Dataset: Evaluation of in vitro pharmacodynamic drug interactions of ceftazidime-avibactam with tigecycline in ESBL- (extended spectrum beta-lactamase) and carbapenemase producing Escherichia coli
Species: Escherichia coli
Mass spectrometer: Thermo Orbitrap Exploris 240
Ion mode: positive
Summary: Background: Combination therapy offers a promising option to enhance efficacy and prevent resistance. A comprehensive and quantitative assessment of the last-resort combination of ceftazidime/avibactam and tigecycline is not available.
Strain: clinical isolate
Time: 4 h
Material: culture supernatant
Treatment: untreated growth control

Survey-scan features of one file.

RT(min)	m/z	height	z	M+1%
11.94	156.1032	5.7e5	-	-
11.94	407.2283	5.7e5	1	24
11.94	83.0602	5.2e5	-	-
11.96	175.1439	3.1e6	1	10
11.96	156.0724	1.9e6	1	6
11.97	411.2164	4.9e6	2	42
11.97	331.2335	1.1e6	-	-
11.97	414.2706	9.9e5	1	30
11.97	821.4245	9.8e5	-	-
11.99	498.3032	6.4e5	-	-
12.00	70.0650	3.6e6	-	-
12.00	469.2764	1.1e6	1	29
12.00	204.0976	6.5e5	-	-
12.02	491.3545	6.0e6	1	23
12.02	129.1021	2.0e6	1	8
12.02	84.0807	1.1e6	1	9
12.02	84.0791	1.1e6	1	9
12.02	61.5456	7.4e5	-	-
12.02	84.0800	7.4e5	1	13
12.02	513.3363	5.7e5	-	-
12.03	247.1784	3.9e6	1	7
12.03	228.1705	8.4e5	-	-
12.03	504.2480	5.5e5	-	-
12.05	362.1555	5.9e6	1	14
12.05	246.1743	1.9e6	-	-
12.05	491.1978	6.5e5	1	26
12.05	246.1295	5.2e5	-	-
12.06	643.3397	2.0e6	1	30
12.06	532.2355	5.2e5	1	30
12.08	341.2180	2.0e6	1	22
12.08	423.2235	1.4e6	1	25
12.10	479.2243	1.0e6	1	25
12.13	259.0922	2.3e6	1	12
12.13	446.2604	1.3e6	1	22
12.13	136.5893	9.3e5	-	-
12.13	187.0712	9.2e5	-	-
12.13	574.3185	6.3e5	1	27
12.14	303.2024	5.4e6	1	16
12.14	226.0821	4.4e6	1	10
12.14	182.0922	8.9e5	-	-
12.17	586.3185	7.2e5	1	27
12.17	314.1820	6.8e5	2	27
12.19	528.2882	5.9e5	-	-
12.20	166.0860	5.7e6	-	-
12.20	317.2180	4.3e6	1	16
12.20	328.1851	9.1e5	2	33
12.20	558.2512	8.5e5	1	24
12.20	333.1918	6.2e5	1	16
12.22	449.1874	9.7e5	1	20
12.22	193.0817	7.2e5	-	-
12.23	436.2079	2.1e6	2	40
12.25	274.1743	1.2e6	1	30
12.25	373.1714	1.2e6	1	15
12.26	72.0794	1.1e6	-	-
12.26	296.1687	7.1e5	-	-
12.28	547.3667	4.0e6	1	29
12.28	68.5472	8.9e5	-	-
12.29	400.2299	4.3e6	1	15
12.29	234.1083	6.9e5	-	-
12.29	361.2191	6.7e5	-	-
12.29	175.1188	6.2e5	-	-
12.31	274.1947	2.9e6	-	-
12.31	217.0817	1.8e6	1	10
12.31	274.1245	7.5e5	-	-
12.31	257.0744	6.7e5	-	-
12.31	375.2346	5.4e5	-	-
12.33	170.0922	5.5e5	-	-
12.34	322.1869	6.1e6	1	16
12.34	695.8417	1.6e6	1	14
12.36	166.0860	5.9e6	-	-
12.36	150.0582	3.5e6	-	-
12.37	407.2285	4.9e6	1	22
12.37	442.2404	8.6e5	1	23
12.39	156.0765	6.2e6	-	-
12.39	86.0963	4.8e6	-	-
12.39	695.3403	2.1e6	1	27
12.39	365.1849	1.3e6	1	16
12.39	421.1859	1.2e6	1	18
12.39	561.7796	8.3e5	-	-
12.39	310.1869	6.8e5	-	-
12.40	460.3125	5.4e6	1	22
12.40	343.2086	7.1e5	1	20
12.40	345.2242	6.1e5	1	14
12.40	388.2301	5.8e5	-	-
12.42	767.4032	1.1e6	1	36
12.42	384.2057	5.1e5	2	35
12.43	226.1548	9.9e5	1	17
12.43	429.2452	9.1e5	-	-
12.43	525.7693	6.2e5	2	68
12.45	362.1555	3.4e6	1	13
12.45	227.1137	1.5e6	1	12
12.45	241.0818	1.2e6	1	13
12.45	161.1283	1.1e6	1	9
12.45	542.2563	1.0e6	-	-
12.45	267.1580	9.8e5	-	-
12.45	299.0846	9.1e5	1	15
12.45	249.1345	5.4e5	-	-
12.45	553.1982	5.3e5	-	-
12.46	72.0807	2.8e6	-	-
12.46	278.6634	2.0e6	2	26
